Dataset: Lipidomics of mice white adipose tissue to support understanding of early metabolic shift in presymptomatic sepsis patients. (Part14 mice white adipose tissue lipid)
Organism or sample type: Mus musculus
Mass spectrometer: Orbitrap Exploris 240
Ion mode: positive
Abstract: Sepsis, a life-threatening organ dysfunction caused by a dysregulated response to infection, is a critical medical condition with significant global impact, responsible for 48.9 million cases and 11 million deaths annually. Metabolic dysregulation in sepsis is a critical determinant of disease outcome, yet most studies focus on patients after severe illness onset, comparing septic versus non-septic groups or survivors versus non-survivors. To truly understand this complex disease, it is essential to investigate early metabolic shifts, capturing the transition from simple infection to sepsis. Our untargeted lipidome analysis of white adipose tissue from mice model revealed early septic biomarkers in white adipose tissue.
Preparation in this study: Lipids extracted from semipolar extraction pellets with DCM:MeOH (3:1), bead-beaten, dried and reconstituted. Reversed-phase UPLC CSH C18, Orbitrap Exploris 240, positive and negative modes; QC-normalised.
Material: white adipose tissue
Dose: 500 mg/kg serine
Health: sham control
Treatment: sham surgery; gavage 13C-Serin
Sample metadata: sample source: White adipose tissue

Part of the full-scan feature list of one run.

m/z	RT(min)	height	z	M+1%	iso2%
690.140	3.53	9.9e5	1	62	47
546.407	3.55	3.8e6	1	37	8
473.318	3.55	2.2e6	1	30	-
584.452	3.56	2.2e6	1	37	10
518.376	3.56	8.5e5	1	29	-
299.062	3.57	4.3e6	-	-	-
580.192	3.57	2.8e6	1	46	27
223.064	3.57	2.3e6	-	-	-
559.074	3.57	1.7e6	1	48	39
503.107	3.57	1.4e6	1	49	25
297.082	3.57	1.4e6	1	26	25
300.061	3.57	8.3e5	-	-	-
281.052	3.57	8.0e5	1	24	-
225.043	3.57	6.7e5	-	-	-
301.058	3.57	5.3e5	-	-	-
564.160	3.57	4.7e5	1	40	-
543.101	3.57	4.6e5	1	50	-
539.091	3.57	3.7e5	-	-	-
594.158	3.57	3.7e5	-	-	-
552.160	3.58	4.7e5	1	36	-
688.198	3.59	3.5e5	1	57	-
371.101	3.61	4.1e6	1	32	19
478.178	3.61	2.4e6	1	40	22
355.070	3.61	2.3e6	1	26	18
499.107	3.61	4.5e5	1	50	38
483.133	3.61	3.4e5	-	-	-
362.298	3.62	3.1e6	2	44	-
688.162	3.63	6.9e5	1	59	49
483.381	3.65	3.8e5	-	-	-
562.402	3.66	2.1e6	1	36	7
489.313	3.66	9.5e5	1	37	-
534.371	3.66	3.6e5	-	-	-
389.397	3.67	3.3e5	-	-	-
481.284	3.68	4.0e6	1	31	-
560.423	3.68	2.4e6	1	39	-
497.258	3.68	1.8e6	-	-	-
546.407	3.68	1.8e6	-	-	-
502.344	3.68	1.1e6	-	-	-
403.240	3.68	1.0e6	-	-	-
490.344	3.68	6.7e5	-	-	-
517.356	3.68	3.6e5	-	-	-
710.167	3.72	4.0e6	-	-	-
717.230	3.72	1.8e6	-	-	-
743.239	3.73	2.5e6	-	-	-
224.063	3.73	2.3e6	-	-	-
388.394	3.73	2.0e6	-	-	-
227.448	3.73	2.0e6	-	-	-
746.222	3.73	1.8e6	-	-	-
225.043	3.74	4.6e6	-	-	-
285.009	3.74	3.1e6	-	-	-
268.978	3.74	3.0e6	-	-	-
519.139	3.74	2.8e6	-	-	-
718.230	3.74	2.5e6	-	-	-
727.140	3.76	2.2e6	-	-	-
281.051	3.76	2.1e6	-	-	-
649.124	3.79	1.8e6	-	-	-
635.148	3.79	1.1e6	-	-	-
522.119	3.79	1.0e6	-	-	-
656.227	3.80	2.8e6	1	55	-
671.241	3.80	6.9e5	-	-	-
538.145	3.80	6.6e5	-	-	-
544.391	3.81	6.2e5	-	-	-
554.176	3.81	5.3e5	-	-	-
499.334	3.83	1.8e6	1	39	-
852.232	3.83	3.9e5	1	79	-
354.409	3.84	1.3e6	1	30	-
558.405	3.84	3.4e5	-	-	-
419.350	3.85	4.6e5	-	-	-
566.441	3.85	4.5e5	1	41	-
669.154	3.87	7.3e5	-	-	-
670.154	3.87	5.6e5	-	-	-
671.153	3.87	4.2e5	1	33	-
709.145	3.87	4.1e5	1	64	51
748.239	3.87	3.5e5	1	32	-
675.677	3.92	2.6e6	1	52	13
340.394	3.92	2.6e6	1	25	-
360.324	3.92	7.3e5	1	24	-
560.423	3.92	7.2e5	1	49	-
487.334	3.93	4.0e5	1	29	-
716.193	3.94	5.4e5	1	56	47
744.224	3.95	9.8e5	1	68	51
483.407	3.96	6.6e5	1	35	-
472.240	3.96	5.2e5	1	32	42
583.483	3.98	5.3e5	1	31	-
841.611	3.98	4.6e5	1	81	23
510.394	3.98	4.1e5	1	44	-
409.310	4.00	2.3e6	-	-	-
448.274	4.00	1.8e6	1	32	7
468.371	4.00	6.5e5	-	-	-
469.367	4.00	3.4e5	-	-	-
780.190	4.01	5.8e5	1	80	54
836.254	4.01	4.5e5	1	84	65
419.316	4.01	3.9e5	-	-	-
439.274	4.01	3.8e5	-	-	-
593.158	4.02	9.5e5	1	54	40
371.240	4.02	5.5e5	1	16	-
214.918	4.02	3.4e5	-	-	-
485.360	4.02	3.3e5	1	37	-
669.155	4.03	4.2e6	1	65	45
586.438	4.03	3.5e6	1	38	9
